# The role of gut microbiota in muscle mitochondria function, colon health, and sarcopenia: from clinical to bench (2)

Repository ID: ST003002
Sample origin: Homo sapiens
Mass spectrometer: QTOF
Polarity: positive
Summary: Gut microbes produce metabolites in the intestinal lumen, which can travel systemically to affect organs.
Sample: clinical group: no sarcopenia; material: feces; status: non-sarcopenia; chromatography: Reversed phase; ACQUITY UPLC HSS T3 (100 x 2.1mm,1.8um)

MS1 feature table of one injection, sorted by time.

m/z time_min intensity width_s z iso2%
400.921 0.71 7.4e2 2 - -
334.892 0.71 7.2e2 2 - -
129.138 0.71 4.3e2 2 - -
403.004 0.71 4.2e2 2 - -
212.842 0.71 3.0e2 3 - -
556.908 0.72 7.4e2 3 - -
392.905 0.73 6.2e2 4 - -
474.906 0.73 5.3e2 3 - -
292.875 0.74 3.7e2 5 - -
222.988 0.74 2.6e2 2 - -
112.896 0.75 1.3e3 2 - -
165.967 0.75 1.1e3 4 - -
201.934 0.75 1.1e3 3 - -
145.170 0.75 5.6e2 2 - -
226.132 0.76 1.2e3 2 - -
114.893 0.76 6.4e2 2 - -
197.990 0.76 6.3e2 4 - -
195.978 0.76 2.9e2 2 - -
325.199 0.77 4.4e2 3 - -
223.096 0.79 4.4e2 2 - -
205.085 0.80 1.4e3 3 - -
207.989 0.80 8.6e2 2 - -
192.014 0.80 7.4e2 2 - -
184.073 0.80 7.1e2 2 - -
268.231 0.81 1.3e3 2 - -
107.127 0.81 6.0e2 2 - -
302.244 0.81 5.4e2 4 - -
135.091 0.81 6.7e2 2 - -
202.191 0.81 5.4e2 2 - -
201.160 0.81 5.3e2 3 - -
116.107 0.81 3.2e2 2 - -
176.164 0.81 2.9e2 2 - -
141.066 0.82 1.3e3 2 - -
103.039 0.82 1.2e3 2 - -
175.118 0.82 1.1e3 3 - -
225.124 0.82 9.3e2 2 - -
83.050 0.82 9.0e2 2 - -
69.034 0.82 6.4e2 2 - -
85.029 0.82 5.1e2 3 - -
95.061 0.83 1.2e3 4 - -
